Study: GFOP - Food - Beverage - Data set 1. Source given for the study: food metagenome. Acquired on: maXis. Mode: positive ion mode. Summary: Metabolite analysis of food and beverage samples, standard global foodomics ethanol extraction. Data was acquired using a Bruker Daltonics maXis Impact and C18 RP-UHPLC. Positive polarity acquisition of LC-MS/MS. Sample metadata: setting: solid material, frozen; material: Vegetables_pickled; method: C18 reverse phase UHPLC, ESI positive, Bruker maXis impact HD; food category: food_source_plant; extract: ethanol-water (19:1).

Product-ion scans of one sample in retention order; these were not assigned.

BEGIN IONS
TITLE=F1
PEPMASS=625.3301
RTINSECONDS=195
393.9715 3
413.9761 2
455.9887 2
475.9954 2
477.9897 5
540.0059 12
541.0084 2
558.0164 4
622.0287 100
623.0324 26
END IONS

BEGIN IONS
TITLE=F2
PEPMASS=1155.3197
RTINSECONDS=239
207.0671 2
287.0554 100
288.0588 15
289.0610 3
449.1091 19
450.1128 4
451.1236 1
993.2720 11
994.2694 8
1155.3219 7
END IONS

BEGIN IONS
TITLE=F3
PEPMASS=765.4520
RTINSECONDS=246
183.1485 11
211.1424 5
268.1663 27
288.1543 14
310.1786 5
381.2510 6
385.2083 100
386.2115 18
595.3478 5
765.4451 9
END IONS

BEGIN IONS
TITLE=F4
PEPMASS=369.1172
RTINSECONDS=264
119.0487 15
147.0425 29
175.0388 64
176.0420 8
179.0670 5
207.0662 100
208.0683 12
END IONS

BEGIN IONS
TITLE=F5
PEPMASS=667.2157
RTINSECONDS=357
121.0289 2
323.1251 5
324.1274 2
484.1460 2
529.1843 3
540.0038 4
622.0295 100
623.0311 14
624.0121 2
667.2132 17
END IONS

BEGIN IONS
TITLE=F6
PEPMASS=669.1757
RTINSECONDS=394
121.0277 9
147.0444 7
161.0600 12
177.0364 28
179.0711 10
207.1024 15
209.0632 24
345.2035 7
622.0287 100
623.0344 12
END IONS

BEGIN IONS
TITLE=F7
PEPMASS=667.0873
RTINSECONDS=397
147.0427 4
177.0329 3
179.0701 6
207.1012 17
209.0598 3
540.0079 3
558.0195 3
621.9340 4
622.0283 100
623.0344 14
END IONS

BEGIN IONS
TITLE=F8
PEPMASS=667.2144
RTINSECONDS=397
121.0291 4
147.0425 4
161.0617 3
179.0712 11
189.0970 3
207.1013 27
208.1035 3
291.1079 3
622.0270 100
623.0302 14
END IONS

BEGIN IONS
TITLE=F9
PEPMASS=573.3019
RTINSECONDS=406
98.9846 5
109.0301 2
155.0114 15
173.0176 3
239.2371 4
261.0351 3
313.2751 100
314.2784 21
315.2834 2
317.0590 3
END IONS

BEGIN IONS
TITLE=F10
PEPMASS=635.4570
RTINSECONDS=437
243.0913 2
261.1010 6
319.1930 2
337.2056 29
338.2097 7
355.2160 100
356.2208 19
357.2182 3
373.2257 11
635.4543 9
END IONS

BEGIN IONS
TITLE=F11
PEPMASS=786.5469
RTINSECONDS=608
86.0956 2
184.0736 100
185.0459 2
185.0771 7
284.8193 1
603.5333 3
605.5569 2
647.6027 1
786.5392 18
END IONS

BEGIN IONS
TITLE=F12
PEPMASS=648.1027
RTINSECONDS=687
591.3654 5
648.0998 100
END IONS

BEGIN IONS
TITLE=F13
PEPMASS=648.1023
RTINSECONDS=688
184.8904 6
409.2693 7
447.2794 5
632.0756 6
632.4258 9
648.1012 100
END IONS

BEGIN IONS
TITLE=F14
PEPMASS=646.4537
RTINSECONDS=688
423.2613 72
632.0794 100
632.4177 84
END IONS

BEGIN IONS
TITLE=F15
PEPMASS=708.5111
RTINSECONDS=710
439.2080 11
495.2678 52
496.2722 20
497.2836 7
551.3291 100
552.3329 38
607.3922 100
608.3931 31
663.4525 69
664.4592 44
END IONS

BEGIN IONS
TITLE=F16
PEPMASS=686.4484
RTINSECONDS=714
135.0011 3
417.2422 4
452.7845 3
533.3336 4
650.4219 3
670.7850 5
671.1213 3
683.4341 4
684.4431 3
686.4505 100
END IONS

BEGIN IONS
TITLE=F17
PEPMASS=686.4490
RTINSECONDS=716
466.2975 3
475.2938 5
510.3289 3
670.7855 6
671.4676 4
686.4501 100
END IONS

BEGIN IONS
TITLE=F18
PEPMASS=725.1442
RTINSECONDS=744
226.9460 5
481.3040 6
685.4332 13
686.4395 5
709.8057 7
710.1503 6
725.1487 100
END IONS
